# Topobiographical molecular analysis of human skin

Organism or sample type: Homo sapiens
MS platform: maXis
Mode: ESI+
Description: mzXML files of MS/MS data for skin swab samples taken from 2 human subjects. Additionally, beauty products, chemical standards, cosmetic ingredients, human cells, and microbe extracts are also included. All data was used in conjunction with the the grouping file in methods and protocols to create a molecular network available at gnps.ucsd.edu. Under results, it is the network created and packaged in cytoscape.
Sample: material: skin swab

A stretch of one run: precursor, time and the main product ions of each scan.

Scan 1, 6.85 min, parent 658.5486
655.4797; 13 | 642.4901; 22 | 641.4844; 100 | 597.4568; 13 | 592.3614; 18 | 459.2792; 23 | 403.1774; 11 | 353.1799; 23 | 347.2800; 12 | 337.1004; 12 |
332.1960; 14 | 331.1917; 29 | 327.2256; 11 | 321.2460; 12 | 315.2890; 32 | 309.1870; 19 | 284.2622; 12 | 265.1619; 16 | 257.1785; 11 | 222.1423; 11 |
221.1413; 34 | 177.1122; 42 | 131.0693; 12 | 125.0603; 12 | 120.9568; 12 | 119.0859; 14 | 109.0635; 11 | 95.0873; 12

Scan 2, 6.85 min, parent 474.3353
471.3134; 7 | 413.3674; 6 | 396.2057; 6 | 394.3502; 14 | 378.3294; 22 | 377.3242; 100 | 373.7275; 7 | 373.2127; 7 | 361.7413; 7 | 347.1443; 6 |
333.1891; 6 | 309.1886; 6 | 301.2107; 6 | 279.2032; 6 | 279.0903; 6 | 277.1473; 9 | 240.8941; 6 | 197.1326; 6 | 195.1259; 10 | 189.1206; 6 |
169.1033; 7 | 167.0105; 6 | 158.0240; 7 | 145.1106; 6 | 135.1168; 6 | 134.0979; 8 | 133.0846; 11 | 109.1008; 6

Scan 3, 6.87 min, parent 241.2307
224.2116; 22 | 223.2052; 46 | 206.1982; 14 | 205.1947; 100 | 181.1576; 16 | 167.1409; 20 | 163.1486; 18 | 163.0739; 10 | 153.1254; 20 | 151.1470; 8 |
150.1367; 10 | 149.1332; 50 | 140.1157; 10 | 139.1114; 39 | 136.1201; 9 | 135.1167; 61 | 125.1319; 11 | 125.0948; 33 | 123.1171; 18 | 121.1008; 35 |
115.0733; 7 | 111.0806; 23 | 109.0999; 24 | 107.0861; 12 | 97.0999; 15 | 97.0646; 13 | 96.0894; 7 | 95.0861; 14

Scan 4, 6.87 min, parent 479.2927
477.3350; 4 | 465.3787; 31 | 461.3266; 2 | 402.3236; 2 | 401.3187; 3 | 400.3107; 22 | 399.3079; 100 | 379.3409; 3 | 356.2041; 2 | 317.8271; 2 |
317.3028; 2 | 285.2553; 2 | 284.1778; 2 | 283.1750; 28 | 277.1672; 2 | 241.2157; 5 | 224.2113; 3 | 223.2025; 6 | 221.1404; 3 | 205.1943; 7 |
183.2072; 2 | 178.1193; 2 | 177.1097; 5 | 146.1110; 2 | 133.0865; 4 | 128.9069; 2 | 128.0595; 2 | 108.0919; 2

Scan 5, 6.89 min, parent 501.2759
499.4130; 78 | 499.3759; 100 | 498.3596; 64 | 461.3146; 38 | 459.3086; 30 | 450.3591; 38 | 440.3526; 46 | 422.3809; 34 | 421.3504; 34 | 415.1881; 42 |
397.3622; 40 | 397.2898; 84 | 390.7555; 40 | 351.2869; 44 | 307.2724; 38 | 245.1386; 76 | 241.1503; 38 | 236.9575; 42 | 233.1717; 38 | 223.2104; 46 |
219.1007; 42 | 177.0894; 70 | 152.9543; 42 | 143.1153; 56 | 142.9372; 30 | 117.0941; 46 | 105.0364; 44 | 94.0645; 44

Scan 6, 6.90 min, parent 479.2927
466.3827; 9 | 465.3767; 100 | 442.3616; 4 | 441.2834; 4 | 438.1650; 4 | 431.1806; 5 | 406.2972; 4 | 400.3077; 7 | 399.3077; 43 | 318.2455; 4 |
315.2937; 8 | 303.1911; 4 | 283.1749; 41 | 282.2379; 4 | 272.2016; 5 | 271.2652; 4 | 239.1445; 4 | 223.2032; 4 | 189.1726; 4 | 183.2106; 6 |
181.1570; 4 | 177.1129; 13 | 136.1131; 4 | 133.0872; 12 | 113.0610; 4 | 112.1201; 4 | 107.0794; 4 | 89.0616; 4

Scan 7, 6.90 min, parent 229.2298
227.2024; 57 | 220.0966; 47 | 212.1730; 67 | 209.1899; 73 | 209.0598; 45 | 205.1834; 45 | 191.1765; 71 | 186.9560; 41 | 181.9518; 75 | 168.9716; 39 |
167.1468; 49 | 163.9645; 39 | 163.1433; 45 | 153.1274; 65 | 149.1330; 39 | 139.1147; 90 | 131.1035; 55 | 127.1119; 43 | 125.0934; 41 | 121.0976; 69 |
115.0758; 41 | 110.1020; 61 | 109.0988; 43 | 103.0746; 100 | 97.9704; 45 | 95.0848; 88 | 91.0540; 47 | 89.0598; 41

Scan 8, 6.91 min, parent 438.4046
436.2933; 3 | 435.3272; 5 | 423.3618; 7 | 422.3560; 13 | 421.3526; 95 | 377.3282; 4 | 315.2891; 6 | 271.2589; 6 | 252.1720; 4 | 242.1579; 4 |
240.1525; 19 | 239.1496; 100 | 236.1167; 3 | 231.1180; 4 | 222.0150; 4 | 221.1344; 4 | 205.1942; 3 | 195.1191; 9 | 183.2087; 6 | 181.1303; 4 |
177.1130; 11 | 157.1031; 4 | 151.1011; 6 | 141.1646; 3 | 136.1177; 3 | 135.1013; 4 | 133.0860; 23 | 111.1182; 3

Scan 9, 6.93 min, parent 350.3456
342.1985; 5 | 334.3514; 5 | 334.3013; 7 | 333.3008; 55 | 331.2567; 9 | 306.1304; 5 | 291.2399; 6 | 277.2235; 5 | 271.2599; 5 | 259.1176; 5 |
215.1751; 5 | 206.2019; 6 | 192.1456; 5 | 183.2126; 11 | 181.1169; 6 | 167.1092; 5 | 152.1011; 13 | 151.0968; 100 | 151.0083; 5 | 134.0934; 5 |
133.0858; 19 | 119.0850; 6 | 116.9627; 6 | 111.0826; 5 | 109.1020; 9 | 108.0898; 7 | 107.0711; 5

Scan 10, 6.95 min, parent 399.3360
370.3605; 62 | 357.2393; 100 | 331.2267; 59 | 313.2430; 59 | 281.2433; 62 | 237.0921; 81 | 212.0397; 59 | 203.1430; 75 | 172.0896; 59 | 127.1118; 75 |
105.0278; 78

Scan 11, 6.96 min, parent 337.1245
335.2586; 93 | 335.1845; 25 | 335.1301; 100 | 321.2813; 31 | 291.1965; 26 | 220.1258; 36 | 151.1132; 39 | 137.0097; 34 | 134.1024; 39 | 125.0223; 31 |
111.1181; 31 | 108.0876; 38 | 97.1024; 34 | 91.0539; 31

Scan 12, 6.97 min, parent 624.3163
621.4410; 17 | 618.8875; 9 | 607.3777; 8 | 543.3143; 10 | 495.3642; 11 | 465.8385; 9 | 448.3988; 8 | 447.3764; 8 | 435.3225; 9 | 427.1837; 15 |
396.8308; 8 | 371.2484; 9 | 344.9176; 11 | 321.1779; 8 | 311.2614; 8 | 273.1759; 15 | 252.0801; 8 | 222.1257; 9 | 221.1172; 21 | 195.0972; 8 |
190.1526; 9 | 168.1118; 10 | 164.0786; 16 | 163.0746; 100 | 151.0594; 8 | 144.0729; 8 | 140.0658; 10 | 105.0327; 28

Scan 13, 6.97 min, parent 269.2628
265.2400; 2 | 248.2287; 8 | 247.2259; 35 | 230.2209; 14 | 229.2626; 1 | 229.2166; 100 | 215.1398; 1 | 212.2066; 3 | 211.2057; 21 | 209.1901; 2 |
191.1776; 2 | 163.1490; 2 | 159.1360; 2 | 153.1317; 2 | 145.1213; 1 | 140.0094; 1 | 137.1317; 2 | 131.1054; 4 | 127.8997; 1 | 125.0967; 3 |
123.1170; 6 | 122.1052; 1 | 117.0897; 3 | 111.1160; 2 | 109.0993; 8 | 103.0758; 8 | 98.1041; 1 | 95.0850; 2

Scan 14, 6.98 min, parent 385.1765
383.1822; 9 | 369.2780; 6 | 368.2014; 6 | 366.3626; 6 | 351.2827; 5 | 347.2513; 6 | 345.2405; 6 | 304.9587; 6 | 295.1577; 5 | 292.0386; 7 |
291.0404; 10 | 290.2458; 5 | 286.7107; 6 | 285.1782; 5 | 282.1297; 14 | 274.0278; 12 | 273.0278; 100 | 242.2132; 5 | 238.1400; 6 | 235.2037; 6 |
231.2203; 6 | 229.2185; 7 | 197.1882; 5 | 191.1752; 7 | 181.0604; 6 | 143.0153; 5 | 119.0748; 7 | 107.0710; 6

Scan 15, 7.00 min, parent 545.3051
543.3316; 29 | 542.5037; 35 | 525.3814; 23 | 498.9818; 23 | 467.3334; 23 | 466.4130; 43 | 466.3849; 50 | 465.3794; 100 | 451.4818; 26 | 425.3256; 37 |
403.2690; 23 | 377.2608; 51 | 353.2644; 24 | 337.2740; 35 | 335.1893; 33 | 320.1243; 23 | 274.1873; 35 | 233.1109; 22 | 229.1453; 35 | 217.0542; 22 |
212.2130; 29 | 204.9349; 22 | 184.1205; 23 | 143.0701; 24 | 142.9388; 64 | 135.1174; 29 | 133.0799; 55 | 131.0068; 22

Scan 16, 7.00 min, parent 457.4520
454.3039; 7 | 368.2552; 7 | 333.2361; 8 | 297.2178; 7 | 295.1853; 7 | 285.2417; 7 | 247.2247; 22 | 233.1898; 7 | 230.2193; 10 | 229.2157; 70 |
212.2058; 7 | 211.2055; 100 | 181.1516; 9 | 179.0757; 7 | 175.1361; 8 | 162.1037; 8 | 157.1030; 7 | 155.1405; 7 | 149.1401; 7 | 137.1331; 7 |
124.1126; 8 | 122.1074; 8 | 111.0762; 8 | 109.1008; 13 | 107.0883; 9 | 103.0763; 15 | 97.1005; 8 | 95.0845; 16

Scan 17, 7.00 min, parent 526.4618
511.4106; 16 | 510.4042; 30 | 509.4019; 100 | 465.3756; 6 | 445.3375; 8 | 444.3396; 36 | 443.3347; 45 | 421.3537; 6 | 368.2323; 5 | 366.2587; 5 |
359.3251; 5 | 328.2062; 10 | 327.2014; 29 | 315.2869; 7 | 313.2151; 12 | 283.1725; 6 | 271.2608; 11 | 243.1612; 7 | 239.1462; 9 | 221.1346; 7 |
206.1492; 5 | 189.1692; 8 | 183.2104; 5 | 177.1117; 10 | 141.1291; 5 | 140.9992; 5 | 133.0881; 7 | 117.0938; 5

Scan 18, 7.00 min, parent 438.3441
423.3623; 7 | 422.4291; 7 | 422.3503; 17 | 421.3522; 98 | 350.2479; 7 | 315.2814; 7 | 306.1893; 8 | 300.2001; 8 | 283.1402; 7 | 276.1915; 8 |
271.2584; 19 | 269.2312; 7 | 240.1527; 17 | 239.1492; 100 | 221.1417; 11 | 195.1265; 10 | 187.0184; 7 | 183.2128; 9 | 177.1653; 8 | 177.1141; 14 |
163.1152; 10 | 151.1108; 7 | 151.0912; 8 | 141.1598; 7 | 134.0864; 8 | 133.0862; 41 | 117.0680; 8 | 96.0552; 7

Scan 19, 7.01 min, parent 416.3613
414.2977; 4 | 413.2682; 4 | 398.3272; 5 | 397.3003; 4 | 378.1844; 6 | 377.1709; 12 | 322.2086; 6 | 315.1989; 5 | 307.1956; 8 | 289.1669; 6 |
281.0499; 7 | 254.9578; 5 | 254.0982; 5 | 231.2085; 5 | 218.1335; 6 | 211.2067; 6 | 207.1421; 9 | 206.1405; 32 | 190.1313; 5 | 189.1318; 17 |
188.1285; 100 | 152.1071; 6 | 133.1051; 5 | 126.0828; 6 | 92.0545; 6

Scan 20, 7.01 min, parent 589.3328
570.7916; 31 | 569.3702; 76 | 551.3728; 55 | 549.0299; 36 | 546.3628; 37 | 511.4423; 27 | 510.4356; 54 | 509.3388; 74 | 485.3547; 56 | 470.3602; 49 |
469.3548; 100 | 421.2916; 30 | 413.3325; 26 | 380.8137; 30 | 337.1164; 27 | 287.1523; 44 | 282.1410; 27 | 281.0834; 26 | 265.1076; 51 | 247.8840; 25 |
199.1224; 25 | 197.0797; 27 | 152.1097; 30 | 151.0335; 39 | 144.0922; 26 | 142.9399; 83 | 122.0394; 32 | 102.0661; 27

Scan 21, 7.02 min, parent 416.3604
413.3339; 14 | 413.3042; 8 | 413.2719; 8 | 399.3130; 9 | 377.1653; 8 | 301.1452; 8 | 286.2796; 5 | 213.1646; 9 | 206.1386; 27 | 189.1326; 14 |
188.1283; 100 | 165.0942; 9 | 133.0983; 10

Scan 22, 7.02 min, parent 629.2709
623.9484; 82 | 513.3895; 53 | 487.3661; 56 | 429.3772; 53 | 413.7408; 51 | 370.1808; 67 | 355.2779; 47 | 346.0155; 51 | 337.1054; 76 | 325.2064; 53 |
321.1498; 47 | 315.2674; 44 | 309.1922; 47 | 289.2178; 62 | 287.0883; 44 | 284.2321; 49 | 263.1495; 51 | 261.1120; 51 | 259.0760; 56 | 241.1349; 62 |
210.1161; 44 | 168.1069; 49 | 163.0740; 47 | 158.1040; 44 | 144.0683; 44 | 141.1126; 100 | 135.0782; 47 | 133.0832; 67

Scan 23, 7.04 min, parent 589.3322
510.3293; 55 | 495.3469; 50 | 471.3539; 45 | 470.3483; 61 | 469.3516; 71 | 457.9089; 55 | 442.8843; 53 | 423.2578; 50 | 375.2857; 50 | 365.1296; 58 |
343.1441; 50 | 333.2443; 100 | 331.6810; 55 | 328.2033; 58 | 327.2023; 61 | 309.1273; 45 | 266.1249; 58 | 265.1075; 53 | 243.2077; 58 | 239.0823; 50 |
213.1587; 63 | 185.1363; 55 | 163.0767; 55 | 160.1127; 63 | 142.9358; 79 | 133.0833; 76 | 122.0350; 53 | 107.0073; 66

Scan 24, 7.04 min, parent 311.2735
291.2805; 95 | 264.3279; 86 | 253.1927; 91 | 196.1763; 100 | 187.8132; 91 | 125.0580; 91 | 123.0793; 73

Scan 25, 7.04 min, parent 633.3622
631.4360; 25 | 630.2423; 43 | 623.4239; 25 | 530.3766; 15 | 524.8313; 17 | 514.3761; 20 | 513.3773; 100 | 417.8149; 15 | 377.2677; 21 | 360.2189; 16 |
345.2392; 17 | 339.2331; 19 | 317.1752; 16 | 311.2957; 18 | 311.2566; 15 | 285.9204; 16 | 277.1506; 15 | 276.1552; 26 | 274.1797; 15 | 266.0990; 20 |
265.0966; 31 | 254.1395; 16 | 239.0862; 40 | 196.0677; 24 | 195.0612; 24 | 177.1125; 16 | 142.9376; 17 | 131.0078; 16

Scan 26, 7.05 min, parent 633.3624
631.4182; 28 | 631.2292; 19 | 630.3928; 17 | 630.2309; 33 | 622.9265; 19 | 553.4263; 26 | 553.3763; 22 | 529.3632; 38 | 514.3768; 35 | 513.3752; 100 |
405.4638; 15 | 399.0043; 15 | 377.2615; 18 | 353.1859; 15 | 331.3840; 15 | 328.7653; 18 | 287.1460; 35 | 285.1319; 16 | 250.1710; 21 | 243.1239; 18 |
239.0809; 20 | 237.1747; 15 | 221.0798; 16 | 211.1142; 16 | 199.1250; 26 | 177.1131; 26 | 142.9382; 22 | 102.0680; 17

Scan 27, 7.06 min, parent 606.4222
601.4346; 9 | 600.9236; 18 | 531.3817; 20 | 527.4368; 15 | 526.4333; 100 | 518.3065; 8 | 509.4002; 46 | 494.3251; 7 | 395.3663; 22 | 385.1828; 8 |
365.1371; 11 | 350.7689; 8 | 339.7186; 8 | 311.2966; 7 | 311.2570; 18 | 295.6900; 13 | 295.1853; 7 | 295.1477; 8 | 289.0046; 7 | 265.1592; 10 |
256.2628; 8 | 243.1518; 8 | 232.1647; 7 | 221.1434; 8 | 163.0748; 13 | 151.1474; 8 | 107.0896; 7 | 105.0343; 7

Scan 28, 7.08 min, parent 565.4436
563.3643; 21 | 560.8790; 22 | 557.9032; 22 | 557.6415; 22 | 557.3995; 55 | 556.8955; 100 | 529.6567; 21 | 526.2534; 22 | 514.3899; 25 | 509.9939; 21 |
491.3682; 23 | 488.1739; 28 | 487.3562; 21 | 458.7804; 31 | 413.1990; 20 | 393.2787; 21 | 322.1767; 23 | 312.2586; 20 | 311.2524; 28 | 276.1520; 22 |
197.0629; 20 | 188.0994; 26 | 177.1137; 22 | 159.0678; 27 | 133.0828; 55 | 131.0693; 20 | 124.0817; 23 | 109.0967; 21

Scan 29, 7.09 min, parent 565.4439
563.3450; 9 | 562.4292; 8 | 562.3294; 16 | 559.3752; 11 | 557.9014; 17 | 557.4031; 21 | 556.8984; 100 | 542.3235; 7 | 528.8243; 8 | 487.3748; 10 |
426.3434; 7 | 401.1161; 9 | 384.2393; 7 | 377.2217; 7 | 371.2488; 8 | 365.2779; 7 | 352.2527; 7 | 327.7713; 7 | 319.2535; 7 | 282.1443; 9 |
265.1658; 7 | 263.2398; 7 | 237.0340; 9 | 177.1098; 7 | 144.0754; 8 | 133.0853; 14 | 124.0839; 8 | 120.0642; 8

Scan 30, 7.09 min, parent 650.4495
648.4412; 9 | 647.4354; 17 | 604.9365; 8 | 575.4101; 28 | 572.4648; 18 | 571.4631; 15 | 570.4565; 100 | 553.4333; 21 | 476.2076; 8 | 422.1910; 10 |
415.2870; 8 | 404.7278; 8 | 365.1333; 17 | 355.2704; 10 | 337.1020; 38 | 317.1753; 8 | 288.1638; 9 | 272.2770; 9 | 271.1562; 10 | 268.1396; 9 |
267.1768; 8 | 265.1658; 8 | 259.2167; 8 | 215.1896; 9 | 159.1306; 8 | 117.0853; 13 | 116.0935; 8 | 106.0388; 10

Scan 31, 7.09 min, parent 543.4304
541.4567; 19 | 541.3425; 28 | 540.4433; 20 | 540.3965; 20 | 537.8649; 20 | 537.3688; 43 | 536.4034; 20 | 535.8853; 30 | 535.3866; 59 | 534.8867; 100 |
511.0046; 18 | 510.2319; 18 | 509.9994; 18 | 439.2643; 21 | 437.2914; 23 | 412.2378; 25 | 401.2316; 17 | 375.1972; 19 | 362.6948; 18 | 350.2802; 22 |
339.7130; 25 | 318.1816; 19 | 254.1395; 21 | 217.1012; 18 | 177.1151; 22 | 147.1189; 21 | 133.0885; 30 | 124.0795; 20

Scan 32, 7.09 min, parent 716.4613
714.4736; 5 | 684.3878; 4 | 683.4312; 4 | 621.4468; 9 | 620.4421; 36 | 619.4401; 100 | 616.4985; 4 | 601.4326; 7 | 575.4130; 4 | 573.3546; 5 |
426.4748; 4 | 423.6506; 4 | 397.2293; 4 | 395.2368; 4 | 385.2103; 6 | 381.7336; 5 | 377.2625; 8 | 369.2251; 4 | 365.2631; 5 | 365.1385; 6 |
335.2936; 4 | 331.2322; 4 | 322.1231; 4 | 313.2740; 4 | 282.1143; 4 | 233.0745; 4 | 215.0642; 5 | 178.0874; 4

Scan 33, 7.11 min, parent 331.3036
314.2767; 25 | 313.2739; 100 | 313.1938; 5 | 308.9124; 5 | 298.2745; 5 | 275.2652; 5 | 257.2485; 5 | 249.2191; 5 | 247.2364; 5 | 241.2398; 5 |
240.2398; 19 | 239.2361; 52 | 222.2315; 5 | 221.2257; 17 | 209.1919; 5 | 183.1775; 9 | 150.0637; 7 | 149.0594; 54 | 138.1385; 10 | 137.1308; 11 |
127.1486; 6 | 125.1325; 9 | 123.1155; 5 | 109.0987; 7 | 106.0388; 5 | 105.0338; 4 | 96.0903; 4 | 95.0869; 6

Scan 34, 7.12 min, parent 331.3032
322.1946; 6 | 317.2072; 6 | 315.2787; 8 | 314.2743; 6 | 313.2763; 75 | 297.8250; 8 | 258.2549; 7 | 257.2504; 11 | 240.2382; 11 | 239.2341; 16 |
200.1505; 6 | 151.1482; 7 | 150.0628; 7 | 149.0593; 100 | 147.1149; 6 | 139.1451; 6 | 137.1293; 8 | 131.0716; 6 | 127.0357; 6 | 125.1314; 7 |
123.1183; 27 | 111.0805; 7 | 106.0655; 8 | 106.0368; 7 | 105.0340; 22 | 97.0966; 6 | 95.0832; 14 | 91.0531; 6

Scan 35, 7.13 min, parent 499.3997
497.3643; 11 | 494.3347; 8 | 493.8327; 16 | 493.3355; 29 | 492.3619; 8 | 491.8672; 12 | 491.3599; 35 | 490.8594; 100 | 455.3473; 4 | 453.3004; 5 |
421.1912; 7 | 395.2190; 7 | 394.2888; 4 | 327.7642; 4 | 310.8129; 4 | 306.1548; 5 | 269.1466; 4 | 221.1153; 5 | 210.1132; 5 | 177.1125; 7 |
177.0898; 4 | 169.0905; 4 | 146.0894; 4 | 145.0675; 6 | 133.0827; 8 | 125.0981; 6 | 124.0802; 9 | 123.0805; 4

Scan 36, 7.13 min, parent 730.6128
721.4404; 39 | 714.5488; 49 | 713.5477; 46 | 705.7045; 36 | 551.8706; 39 | 526.8375; 39 | 503.2592; 39 | 481.3454; 41 | 425.3260; 54 | 365.1450; 34 |
341.1327; 34 | 337.1026; 41 | 325.2723; 43 | 321.3066; 36 | 288.1808; 34 | 284.2723; 38 | 241.1010; 34 | 233.1687; 43 | 231.1964; 100 | 229.1093; 36 |
227.1316; 39 | 196.0205; 39 | 193.8885; 36 | 179.0625; 36 | 175.1310; 74 | 173.1537; 36 | 162.1341; 36 | 118.0878; 34

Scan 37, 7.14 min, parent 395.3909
301.2846; 28 | 289.2873; 34 | 275.2737; 26 | 255.2098; 47 | 241.1949; 28 | 235.2455; 23 | 213.1646; 28 | 201.1636; 24 | 187.1507; 34 | 173.1321; 53 |
161.1327; 50 | 159.1156; 70 | 157.1019; 33 | 148.1238; 26 | 147.1163; 38 | 146.1042; 25 | 145.1005; 100 | 143.0859; 33 | 141.1133; 41 | 137.1320; 24 |
133.1004; 76 | 131.0859; 32 | 121.1016; 30 | 119.0852; 41 | 117.0682; 36 | 111.1164; 43 | 109.1002; 31 | 105.0700; 33

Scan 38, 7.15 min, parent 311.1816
271.2611; 9 | 267.1932; 12 | 251.2005; 10 | 238.1036; 11 | 237.2147; 11 | 223.2104; 10 | 223.1897; 9 | 203.1084; 10 | 189.9555; 13 | 177.0565; 21 |
162.0996; 15 | 161.0959; 92 | 146.0722; 29 | 145.0628; 11 | 136.0498; 17 | 135.0452; 100 | 133.1071; 9 | 131.0876; 10 | 125.0608; 12 | 119.0888; 12 |
118.0770; 33 | 117.0719; 9 | 112.9702; 10 | 108.0485; 11 | 105.0689; 38 | 103.0533; 19 | 93.0281; 11 | 91.0537; 9

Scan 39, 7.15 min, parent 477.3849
475.3275; 14 | 475.2971; 17 | 475.2495; 9 | 474.2575; 8 | 471.8239; 17 | 471.3220; 39 | 469.8494; 13 | 469.3445; 74 | 468.9512; 12 | 468.8454; 100 |
460.3367; 11 | 439.1583; 8 | 411.1217; 12 | 373.2135; 8 | 371.2128; 9 | 370.7292; 14 | 325.2766; 8 | 317.7067; 9 | 285.2512; 8 | 232.1831; 8 |
232.1316; 10 | 219.1096; 9 | 201.1616; 7 | 149.1354; 13 | 146.0959; 8 | 133.0844; 21 | 124.0839; 10 | 113.1350; 8

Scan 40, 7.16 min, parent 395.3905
297.2579; 19 | 289.2892; 35 | 275.2711; 29 | 255.2108; 31 | 241.1940; 36 | 227.1826; 22 | 213.1634; 19 | 201.1633; 26 | 200.1520; 19 | 199.1479; 20 |
173.1343; 19 | 171.1151; 19 | 165.1664; 21 | 161.1306; 24 | 159.1156; 79 | 157.1003; 28 | 151.1489; 26 | 148.1173; 24 | 147.1167; 44 | 146.1064; 26 |
145.1016; 100 | 133.1003; 59 | 131.0852; 69 | 121.1012; 21 | 117.0696; 27 | 111.1166; 27 | 105.0690; 53 | 95.0847; 33

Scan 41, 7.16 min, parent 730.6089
728.4904; 9 | 727.5355; 11 | 715.5409; 16 | 714.5396; 28 | 713.5428; 41 | 672.2868; 11 | 474.2355; 8 | 463.3642; 10 | 429.2178; 8 | 427.2101; 21 |
393.2184; 12 | 367.2736; 13 | 349.2647; 8 | 347.2730; 12 | 325.2625; 9 | 289.2372; 18 | 265.7554; 8 | 233.1714; 11 | 232.1967; 11 | 231.1948; 62 |
227.1305; 11 | 177.1100; 13 | 175.1572; 8 | 175.1343; 15 | 173.1522; 100 | 117.0893; 22 | 116.1149; 9 | 115.1129; 33

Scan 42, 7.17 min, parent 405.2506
403.2877; 10 | 391.3492; 7 | 387.2734; 5 | 367.1933; 3 | 365.1412; 6 | 332.2281; 5 | 327.2771; 4 | 326.2764; 20 | 325.2707; 100 | 259.1559; 5 |
258.1583; 4 | 251.0524; 5 | 250.9107; 5 | 203.1771; 5 | 199.1645; 6 | 131.0830; 4 | 123.1003; 5

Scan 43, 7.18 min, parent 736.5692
733.5791; 79 | 732.5700; 100 | 732.0792; 32 | 679.4682; 33 | 621.4357; 30 | 556.9027; 27 | 532.8645; 35 | 505.3441; 33 | 487.3264; 27 | 444.2692; 27 |
427.2114; 58 | 408.2351; 36 | 345.8269; 45 | 339.2991; 29 | 334.1478; 27 | 311.2231; 26 | 297.1391; 27 | 286.1660; 27 | 270.8453; 30 | 265.1589; 26 |
232.8227; 26 | 232.1255; 27 | 190.1199; 36 | 175.1572; 27 | 171.0947; 27 | 166.0945; 32 | 130.9442; 31 | 124.0807; 31

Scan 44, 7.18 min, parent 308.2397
301.1727; 3 | 293.2946; 3 | 292.2076; 4 | 291.2873; 3 | 291.1933; 6 | 203.1065; 3 | 181.0767; 4 | 180.0752; 4 | 179.0700; 100 | 162.0613; 6 |
161.0956; 16 | 161.0597; 82 | 154.9624; 3 | 146.0726; 6 | 135.0439; 12 | 134.0676; 9 | 133.0650; 36 | 119.0461; 5 | 118.0792; 3 | 118.0401; 24 |
115.0519; 5 | 113.1286; 3 | 106.0757; 3 | 105.0675; 5 | 105.0339; 3 | 103.0544; 9 | 91.0559; 4 | 89.0391; 3

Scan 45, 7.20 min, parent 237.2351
220.2158; 10 | 219.2092; 100 | 199.0690; 5 | 177.1665; 8 | 165.1619; 5 | 163.1472; 23 | 163.0790; 6 | 155.1406; 5 | 149.1322; 20 | 139.1138; 5 |
137.1322; 13 | 135.1169; 25 | 129.1259; 4 | 127.1077; 4 | 126.1342; 4 | 125.1326; 5 | 125.0934; 6 | 123.1153; 24 | 121.0998; 20 | 116.1128; 4 |
111.1198; 6 | 111.0837; 5 | 109.1004; 9 | 107.0869; 8 | 97.1013; 8 | 97.0668; 15 | 95.0860; 14 | 93.0664; 5

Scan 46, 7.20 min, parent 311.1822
257.2424; 15 | 255.1086; 11 | 239.2390; 25 | 203.1067; 14 | 201.0502; 9 | 197.1577; 8 | 180.0659; 8 | 162.0964; 11 | 162.0618; 13 | 161.0952; 92 |
147.0497; 8 | 146.0746; 19 | 137.1315; 8 | 135.0431; 100 | 134.0671; 10 | 133.0616; 10 | 127.1074; 8 | 123.1158; 8 | 121.1034; 8 | 118.0769; 13 |
115.0526; 8 | 109.0999; 8 | 107.0567; 8 | 98.9750; 8 | 97.1025; 9 | 94.0433; 9 | 93.0683; 8 | 92.0251; 9

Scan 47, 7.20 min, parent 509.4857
507.3314; 12 | 506.3725; 6 | 491.4458; 7 | 471.2365; 9 | 256.2357; 35 | 255.2318; 92 | 238.2229; 18 | 237.2203; 100 | 220.2132; 9 | 219.2106; 37 |
199.1736; 11 | 181.1578; 7 | 177.1623; 11 | 171.1365; 6 | 167.1421; 7 | 163.1499; 6 | 157.1194; 11 | 153.1260; 6 | 149.1310; 11 | 143.1057; 13 |
139.1110; 7 | 135.1186; 8 | 125.0978; 8 | 123.1180; 10 | 121.0996; 7 | 115.0761; 9 | 97.0621; 9 | 93.0703; 8

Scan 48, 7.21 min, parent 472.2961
455.3440; 2 | 455.2461; 4 | 406.2490; 3 | 285.2518; 2 | 281.2600; 2 | 258.0861; 3 | 257.0804; 18 | 251.0492; 2 | 247.1664; 2 | 240.0702; 2 |
239.0696; 11 | 231.1813; 3 | 221.1951; 2 | 212.1353; 2 | 210.1880; 3 | 205.1599; 2 | 203.1795; 2 | 201.1720; 7 | 200.1731; 12 | 199.9199; 2 |
199.1689; 100 | 161.1306; 2 | 149.0240; 4 | 145.1250; 3 | 122.1031; 2 | 112.1193; 9 | 111.1165; 56 | 91.0541; 20

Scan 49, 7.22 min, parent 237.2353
220.2141; 20 | 219.2106; 100 | 195.1724; 7 | 181.1555; 6 | 167.0697; 7 | 163.1463; 20 | 163.0714; 11 | 157.9740; 12 | 155.1456; 11 | 154.1640; 6 |
153.1265; 12 | 149.1315; 22 | 137.1324; 17 | 136.1270; 7 | 135.1167; 24 | 125.1007; 11 | 123.1134; 18 | 121.1005; 12 | 120.0816; 5 | 117.0337; 5 |
114.0971; 5 | 109.1029; 12 | 107.0835; 6 | 105.0299; 6 | 97.1006; 13 | 97.0653; 7 | 95.0835; 18 | 93.0703; 7

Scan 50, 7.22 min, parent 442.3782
440.3223; 5 | 424.3242; 5 | 422.3667; 5 | 405.3400; 5 | 401.1799; 7 | 328.1962; 5 | 311.1839; 6 | 309.2761; 5 | 290.2127; 5 | 243.2016; 5 |
221.1537; 6 | 211.1519; 6 | 207.2412; 6 | 207.1423; 10 | 206.1397; 14 | 203.1799; 8 | 189.1318; 14 | 188.1280; 100 | 185.1634; 5 | 170.1170; 7 |
163.1509; 6 | 157.1230; 5 | 151.0943; 10 | 135.1152; 5 | 134.0864; 5 | 124.0751; 5 | 112.1201; 5 | 101.0603; 6

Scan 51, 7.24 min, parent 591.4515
589.4109; 3 | 451.3089; 2 | 430.3725; 8 | 429.3719; 9 | 413.3666; 9 | 412.3645; 41 | 411.3617; 100 | 397.3543; 2 | 313.1762; 6 | 304.2601; 22 |
303.2238; 3 | 302.2164; 15 | 301.2137; 41 | 293.1829; 2 | 285.2553; 2 | 281.2301; 2 | 245.0001; 2 | 221.1419; 2 | 217.1921; 2 | 211.1450; 2 |
163.1102; 2 | 159.1155; 2 | 141.1143; 5 | 139.0889; 2 | 137.1309; 3 | 107.0845; 2 | 107.0488; 4 | 105.0696; 4
